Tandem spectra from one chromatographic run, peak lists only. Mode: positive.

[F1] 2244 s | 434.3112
104.9915[22]
235.2218[7]
289.2373[6]
311.2956[100]
321.0963[12]
323.0209[28]
325.1342[11]
346.3058[6]
368.4526[13]
374.3725[18]
375.3630[13]
376.3733[14]
377.2103[6]
388.9223[12]
399.0902[10]
416.3778[61]
417.3889[15]
425.3365[10]

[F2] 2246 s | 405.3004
127.0906[7]
141.1170[21]
148.9352[37]
235.2368[6]
247.1326[34]
261.2289[17]
279.2975[10]
289.2956[15]
293.2104[7]
323.1186[7]
331.3669[10]
345.2440[14]
347.3153[11]
361.3755[9]
372.6584[7]
373.3850[18]
387.3313[100]
388.3261[19]

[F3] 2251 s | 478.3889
235.2856[8]
297.2983[15]
304.2836[8]
347.2903[8]
349.0759[19]
390.2222[10]
393.2855[22]
394.2085[10]
402.4452[14]
419.4218[12]
420.2927[17]
432.8376[9]
442.5382[12]
443.4531[15]
460.4359[79]
461.5042[100]
467.7157[8]
469.4679[8]

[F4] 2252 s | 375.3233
137.1758[14]
193.1458[15]
202.1391[12]
207.2488[23]
231.0977[18]
258.2515[22]
270.3356[21]
277.3077[18]
287.1805[19]
290.0123[35]
291.1220[24]
301.1995[18]
315.2734[49]
317.1382[47]
340.3110[12]
357.3817[100]
358.3042[64]
359.3309[21]

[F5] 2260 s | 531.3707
251.1984[19]
269.1238[14]
295.2817[13]
342.3303[13]
351.2685[15]
371.4423[14]
446.6623[35]
455.3969[16]
457.4083[24]
459.3969[19]
471.3338[87]
472.4300[15]
486.4523[43]
489.3369[14]
500.0964[14]
513.4803[100]
514.6505[36]
522.9359[15]

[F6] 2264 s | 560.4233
385.3018[18]
441.5023[13]
465.0467[15]
472.7858[15]
473.5137[55]
475.3779[40]
497.3572[22]
500.3370[46]
501.4727[69]
504.4367[17]
515.6055[72]
519.4846[20]
525.3986[15]
532.4341[15]
534.0839[14]
542.0291[75]
542.7018[100]
543.5646[51]

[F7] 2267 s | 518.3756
361.1926[67]
417.2555[100]
473.3176[48]

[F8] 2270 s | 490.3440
280.9348[15]
291.1414[17]
327.9588[16]
398.3949[16]
401.3376[16]
402.1049[15]
405.0146[54]
430.3517[18]
432.4929[20]
434.4569[24]
444.4641[17]
445.5292[15]
447.0485[13]
454.4570[17]
455.5295[21]
472.5056[100]
473.4259[94]
474.1559[22]

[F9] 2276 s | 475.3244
306.1329[4]
361.1915[13]
362.1961[67]
363.1988[100]
418.2585[26]
419.2616[88]
475.3237[23]

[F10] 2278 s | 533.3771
209.1140[4]
407.3673[5]
447.9661[6]
459.5449[9]
471.5287[6]
473.5040[100]
474.4870[34]
475.5356[10]
497.3380[5]
515.5910[40]
516.4893[5]
524.9408[8]

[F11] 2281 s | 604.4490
132.0303[100]
247.3064[9]
265.2971[6]
378.4243[8]
473.3107[28]
477.5319[9]
491.5220[12]
517.1489[7]
519.2994[15]
544.2249[18]
546.5811[5]
558.2997[7]
560.6443[7]
561.4900[12]
568.5748[9]
573.4628[11]
586.5743[32]
587.5791[52]

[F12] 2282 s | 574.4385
125.0436[17]
301.3078[59]
311.3690[39]
358.7661[19]
445.3045[33]
471.4490[18]
473.4412[26]
489.2837[100]
513.5391[29]
514.6230[20]
515.4792[29]
516.5002[51]
518.4194[21]
531.3569[18]
539.5824[31]
555.9575[49]
556.7183[75]
557.4780[66]

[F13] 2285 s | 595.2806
239.2606[38]
322.0335[23]
535.4314[5]
539.4117[4]
576.9666[5]
578.2211[100]

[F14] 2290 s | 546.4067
413.2711[4]
435.3532[4]
461.1845[16]
473.3659[31]
486.4405[8]
487.3083[6]
489.3192[10]
491.3926[5]
502.4400[8]
504.7118[4]
505.3625[5]
511.1998[13]
528.4525[31]
529.5389[100]
546.4055[11]

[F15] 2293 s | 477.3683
207.1821[8]
239.2470[9]
320.9920[11]
393.2482[8]
417.3331[10]
419.2583[9]
420.2296[14]
421.4043[16]
427.4513[7]
431.4717[8]
441.4372[17]
442.4378[14]
446.4772[18]
458.5322[11]
459.5385[100]
460.3653[54]
461.5186[6]
469.1265[12]

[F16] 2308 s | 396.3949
135.0833[8]
185.0463[5]
238.9037[6]
249.1884[7]
254.3015[4]
282.2845[7]
310.9117[19]
336.1942[9]
338.3338[4]
340.3638[11]
361.3413[11]
365.4367[4]
366.3426[5]
378.4543[100]
388.0563[12]

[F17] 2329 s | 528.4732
381.0096[15]
387.4028[8]
391.2782[11]
401.4166[11]
409.4688[13]
417.4727[14]
422.3539[8]
443.2817[26]
446.5288[12]
469.4128[9]
470.4509[32]
471.4746[8]
473.3729[30]
487.4611[12]
493.3705[13]
510.5557[100]
511.5173[50]
520.2018[46]

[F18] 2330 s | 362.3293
118.9519[26]
121.0468[20]
124.0118[22]
125.0327[24]
166.1963[18]
169.0357[28]
175.0745[54]
179.1971[24]
206.1162[37]
209.2617[17]
233.1002[38]
279.3438[28]
301.3186[22]
302.2815[36]
318.2057[18]
320.3198[27]
344.3943[100]
345.3460[47]

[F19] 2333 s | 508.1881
237.0500[26]
459.2003[100]
489.5348[6]
490.4624[28]
491.4722[8]

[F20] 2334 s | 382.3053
111.0705[18]
129.9826[18]
198.1114[14]
265.2957[18]
267.1555[13]
269.2218[16]
282.2147[15]
297.0359[29]
321.2859[12]
323.3694[100]
326.3766[24]
334.7186[16]
336.3380[23]
338.2220[35]
338.9094[15]
340.3950[18]
347.4209[23]
365.2991[70]

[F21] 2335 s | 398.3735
111.0444[35]
121.9793[25]
128.0703[51]
128.9532[100]
138.1511[29]
182.9090[30]
220.1164[33]
380.3879[59]

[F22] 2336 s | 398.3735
127.9987[12]
199.0489[10]
251.0818[5]
254.2071[5]
299.2310[86]
313.1094[6]
335.3604[9]
338.3786[56]
339.2572[13]
340.2350[8]
353.3549[11]
354.2524[5]
355.2482[7]
362.3081[6]
370.4335[7]
380.4015[100]
381.3398[50]
383.9077[4]

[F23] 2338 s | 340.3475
304.3522[7]
305.3246[45]
323.3617[100]

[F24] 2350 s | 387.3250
149.0789[4]
201.0936[100]
219.1957[10]
327.2516[7]
331.2516[4]
369.2849[15]

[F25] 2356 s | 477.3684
151.0928[7]
237.2225[5]
309.2469[7]
329.4005[6]
337.3041[5]
392.3158[6]
392.9848[10]
403.3501[5]
416.4312[12]
418.9207[8]
421.3697[6]
432.8212[6]
433.5103[5]
439.0363[5]
441.6854[5]
459.5217[100]
460.4158[28]
468.8934[18]

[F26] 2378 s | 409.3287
108.9917[12]
123.0518[7]
125.0630[9]
151.1590[21]
163.1276[7]
179.1305[6]
225.2091[8]
267.2941[8]
277.2476[6]
309.3251[5]
325.2722[9]
335.3497[8]
349.2705[23]
351.3975[5]
365.2720[7]
373.4485[21]
391.3781[100]
392.4200[14]

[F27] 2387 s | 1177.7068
724.5608[6]
884.6068[17]
885.6089[42]
886.6116[100]
1133.7163[14]

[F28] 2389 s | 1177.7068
884.7528[16]
885.7153[40]
886.7357[100]

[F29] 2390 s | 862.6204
520.6140[32]
538.6636[8]
615.3489[4]
674.6050[5]
774.6548[5]
775.5942[19]
803.6774[43]
844.6644[100]
845.7471[8]

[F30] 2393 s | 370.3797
106.0857[4]
195.0363[11]
314.3103[4]
352.3571[100]

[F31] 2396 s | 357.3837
245.2620[4]
312.3788[100]
314.3430[4]
339.3812[40]
340.2386[10]

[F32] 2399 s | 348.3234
95.0152[30]
113.0304[79]
137.1281[35]
151.1794[43]
205.1575[21]
237.0286[35]
262.1266[38]
264.2115[50]
270.2813[68]
289.1208[70]
290.2111[61]
297.8141[58]
306.0415[84]
312.1286[52]
316.2841[34]
330.1696[99]
331.2171[73]
340.2306[100]

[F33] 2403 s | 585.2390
211.2234[28]
340.1310[13]
566.8785[8]
567.6859[28]
568.3336[100]

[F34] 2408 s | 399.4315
129.0966[9]
199.0908[8]
255.1605[61]
273.1497[18]
299.1873[100]
369.8376[5]
381.3293[25]
382.3551[5]

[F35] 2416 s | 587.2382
211.1651[18]
212.2113[8]
340.1094[4]
342.0294[11]
568.7336[9]
569.6435[30]
570.3355[100]

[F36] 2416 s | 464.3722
149.0225[100]
287.2503[100]

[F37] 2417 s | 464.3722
419.2900[100]
446.5118[10]
447.3283[19]

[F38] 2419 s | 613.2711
355.1961[14]
356.1606[23]
357.2624[36]
358.1829[28]
374.1082[10]
388.1707[10]
391.1876[11]
412.7482[17]
528.7754[15]
538.6043[16]
540.0858[11]
552.8007[24]
553.4682[23]
555.4350[45]
594.8589[18]
595.6561[100]
596.6439[43]
604.9796[15]

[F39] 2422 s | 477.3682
102.1315[5]
225.2026[6]
345.2994[6]
349.3273[5]
361.3998[6]
375.3290[5]
379.4670[6]
393.2037[8]
403.3929[11]
413.4424[9]
417.1072[6]
421.4187[8]
432.6527[13]
445.5111[9]
455.2460[7]
459.4773[100]
460.5302[56]
469.3789[9]

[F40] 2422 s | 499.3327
387.2082[15]
443.2708[100]
499.3332[15]

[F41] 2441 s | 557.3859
193.2051[11]
279.2454[15]
320.3406[9]
437.4283[9]
451.5434[10]
472.1015[8]
475.0740[9]
496.8750[10]
499.5838[26]
512.7503[26]
522.9269[18]
527.3167[13]
529.5839[20]
534.0363[8]
538.5314[20]
539.6229[100]
540.5774[92]
549.2112[22]

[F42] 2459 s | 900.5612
463.3080[38]
715.9523[51]
734.9572[44]
739.2972[31]
768.6362[32]
782.7194[38]
808.6436[33]
815.2838[99]
815.9340[75]
816.9068[100]
824.9509[50]
838.6129[35]
841.7858[76]
842.7368[99]
846.5040[30]
855.9180[41]
862.4019[54]
882.4442[50]

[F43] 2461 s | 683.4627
341.1102[6]
355.1064[6]
429.2410[22]
521.5389[5]
585.7325[4]
623.2925[8]
625.6719[7]
665.6964[20]
666.4219[100]
667.4409[4]

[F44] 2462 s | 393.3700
113.0875[11]
149.0347[25]
150.1017[23]
151.1589[14]
169.0060[7]
239.2472[10]
263.1650[7]
269.3354[7]
277.3283[14]
280.2301[9]
281.2311[28]
295.3541[7]
309.2393[7]
323.4024[9]
333.3013[16]
365.6956[11]
375.3857[100]
376.3944[47]

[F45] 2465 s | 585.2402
149.1553[8]
211.2479[31]
340.1508[15]
385.3693[12]
425.4382[10]
475.4846[14]
511.6232[9]
515.5964[9]
523.4072[9]
525.5751[19]
537.6271[9]
549.5701[9]
564.9893[8]
566.6218[12]
567.6135[89]
568.4341[100]
572.1167[8]
576.6489[21]

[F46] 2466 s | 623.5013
267.2550[4]
337.2669[29]
339.3075[100]
538.2137[5]
563.4337[4]
567.4557[6]
581.4286[4]
605.5574[11]
606.5593[4]

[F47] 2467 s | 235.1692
118.0681[100]
129.0398[4]
175.1192[8]
179.1709[10]
193.1260[24]
217.2238[27]

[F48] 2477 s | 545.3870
311.1408[10]
376.0161[10]
388.2468[8]
399.4154[12]
401.3185[11]
431.3862[9]
485.7540[13]
487.3721[29]
489.3708[8]
498.3766[8]
500.4784[49]
503.3922[9]
509.3750[13]
510.6658[17]
511.9238[15]
524.5299[11]
527.6230[100]
528.5550[27]

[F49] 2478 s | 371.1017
149.0444[5]
195.0364[6]
266.9987[33]
268.9785[5]
281.0513[11]
285.0094[100]
299.0614[12]
342.3720[9]
355.0699[13]

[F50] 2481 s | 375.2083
128.9535[3]
263.0829[18]
319.1453[70]
375.2077[100]

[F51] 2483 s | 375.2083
151.1971[4]
319.2228[100]
320.2043[7]
357.4423[11]
359.1847[26]

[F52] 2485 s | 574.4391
285.3121[21]
314.3106[26]
319.3454[20]
411.8519[27]
455.4484[25]
487.4810[88]
489.1485[52]
490.3991[49]
500.4565[20]
511.4040[33]
515.3896[26]
516.7664[47]
528.6757[20]
529.6697[41]
531.4030[22]
555.7794[22]
556.5274[100]
557.5441[88]

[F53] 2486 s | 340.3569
95.1042[7]
97.0954[14]
98.0847[5]
111.0649[11]
123.1183[8]
138.1422[8]
168.1765[6]
248.3006[7]
265.3053[4]
266.3090[6]
267.3112[25]
268.2827[100]
280.2708[7]
296.3304[10]
322.3356[13]

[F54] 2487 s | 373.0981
119.0593[4]
128.9536[6]
246.9620[9]
266.9970[9]
268.0024[6]
268.9961[31]
283.0471[6]
283.2621[11]
285.0086[22]
286.0096[20]
287.0066[100]
301.0575[7]
312.3548[4]
322.2839[4]
357.0669[61]

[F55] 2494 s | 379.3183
97.1005[6]
109.1006[7]
123.1167[10]
128.9541[7]
137.1318[11]
198.9375[4]
257.8794[4]
265.8727[4]
302.6767[5]
358.2515[4]
379.3220[100]

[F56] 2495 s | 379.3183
137.1215[5]
151.0676[10]
183.0822[7]
193.2236[6]
210.9997[5]
225.2698[4]
239.2781[8]
253.2901[15]
273.2908[8]
281.2404[15]
295.2182[7]
319.3556[9]
321.3741[5]
323.3700[12]
333.2872[8]
343.3848[12]
361.4450[100]
370.9590[9]

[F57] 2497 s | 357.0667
266.9989[5]
267.9991[4]
268.9960[22]
285.0090[17]
286.0098[15]
287.0065[63]
341.0351[3]
357.0673[100]

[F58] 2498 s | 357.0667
143.0534[12]
182.1600[7]
203.1193[9]
209.1986[6]
245.1667[10]
255.1601[8]
267.0456[19]
268.0014[35]
268.9812[100]
269.9956[16]
271.0576[18]
285.2043[11]
286.3074[6]
287.0486[54]
297.1878[8]
339.4154[33]
340.3369[11]
341.1036[8]

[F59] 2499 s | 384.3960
103.0748[44]
128.9531[45]
239.9693[41]
266.7348[33]
304.8597[38]
318.3583[32]
323.3317[100]
333.9204[34]
366.3697[45]

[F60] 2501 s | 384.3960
121.0486[9]
133.1349[8]
149.1284[9]
155.1818[7]
171.1670[8]
175.1760[12]
211.0957[8]
266.3109[8]
300.2639[8]
301.2521[10]
325.2418[17]
327.3901[9]
337.3383[11]
339.1840[33]
342.3293[7]
349.2328[11]
366.3952[100]
367.4070[91]

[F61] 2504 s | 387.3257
173.1550[11]
201.0802[100]
203.1472[4]
219.1591[6]
243.2597[11]
261.2388[4]
327.0218[4]
369.2709[18]

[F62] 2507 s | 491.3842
233.7320[8]
270.3312[11]
393.4579[11]
406.1734[12]
407.1988[10]
415.3705[11]
429.4085[12]
431.4123[25]
433.4068[31]
434.3145[9]
435.4040[14]
445.5309[8]
448.2495[16]
449.4926[8]
473.4774[100]
474.4589[29]
482.3176[16]
483.0009[17]

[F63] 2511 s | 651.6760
101.0097[7]
109.0327[6]
155.9179[5]
157.1546[6]
184.0731[100]
185.0763[16]
243.1435[6]
272.9035[8]
307.1171[9]
326.3409[60]
351.8812[7]
395.1148[7]
424.3410[6]
507.8804[5]
583.3842[5]

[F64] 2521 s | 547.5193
210.0939[100]
227.1201[26]
529.5203[13]
530.5477[62]

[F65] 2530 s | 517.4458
363.3551[14]
405.3050[100]
445.4510[5]
502.5215[13]

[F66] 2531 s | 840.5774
184.0262[15]
437.3719[8]
438.1401[10]
510.2658[8]
511.3630[9]
622.6011[8]
654.5606[10]
655.6576[77]
700.6202[16]
753.6848[8]
755.6188[27]
781.6744[13]
782.7527[33]
790.7468[12]
796.5665[7]
804.6510[20]
806.7842[21]
822.6758[100]

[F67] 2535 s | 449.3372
123.1163[89]
125.0580[38]
128.9536[100]
196.2375[47]
353.7544[48]
379.8923[48]

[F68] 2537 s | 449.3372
123.0867[5]
139.1458[5]
142.0932[6]
153.1201[6]
291.2634[12]
310.2811[8]
356.3598[8]
364.8057[13]
367.1206[7]
389.4080[16]
393.4053[13]
403.2886[6]
405.3080[6]
407.2960[13]
413.4598[22]
431.5238[100]
432.4527[17]
433.3535[11]

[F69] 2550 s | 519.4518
252.2842[5]
364.3495[12]
365.3856[11]
405.3846[12]
406.3414[63]
407.3404[100]
443.3881[5]
447.4807[6]
459.4700[6]
461.4985[7]
463.3580[6]
501.5500[37]
502.4416[13]
504.5305[10]

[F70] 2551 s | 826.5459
184.0273[46]
185.0086[17]
589.4489[11]
641.7209[20]
643.7718[10]
703.5681[20]
715.7239[10]
728.8971[14]
739.5727[100]
740.7764[18]
741.9260[42]
760.4424[10]
766.5768[11]
767.6785[41]
768.8660[31]
795.4292[14]
796.3109[14]
808.6857[54]

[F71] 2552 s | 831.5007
283.0161[100]
549.5879[28]
571.5648[29]
589.6070[5]
746.4120[6]
771.7544[4]
813.7544[7]

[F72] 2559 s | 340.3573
104.0779[1]
125.9311[1]
128.9534[4]
210.0080[1]
210.8365[1]
213.0599[1]
258.7160[1]
316.2067[1]
340.3571[100]

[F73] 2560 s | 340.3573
132.1039[2]
135.0983[3]
175.9523[3]
198.1277[2]
222.1793[2]
245.2775[2]
263.3145[2]
265.1160[3]
266.2871[3]
267.2100[3]
270.2985[2]
280.1712[2]
296.0718[2]
298.3120[3]
312.3715[3]
322.4015[17]
323.3280[16]
340.3588[100]

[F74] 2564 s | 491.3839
179.1314[9]
206.9424[4]
247.2455[5]
270.1676[9]
403.4979[5]
405.0111[4]
406.4111[9]
407.0940[4]
431.3669[40]
433.4311[6]
435.4091[7]
455.4518[9]
459.4877[5]
473.4319[100]
474.5027[17]
483.2346[16]

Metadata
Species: Homo sapiens
Instrument: LTQ Orbitrap Velos
Study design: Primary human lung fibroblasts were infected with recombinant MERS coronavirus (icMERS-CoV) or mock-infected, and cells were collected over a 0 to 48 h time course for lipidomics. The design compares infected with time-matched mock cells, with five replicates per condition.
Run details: material: primary lung fibroblasts; treatment: icMERS-CoV infection; time: 48 h; method: lipidomics LC-MS/MS, positive mode, HSS T3, LTQ Orbitrap Velos
Dataset: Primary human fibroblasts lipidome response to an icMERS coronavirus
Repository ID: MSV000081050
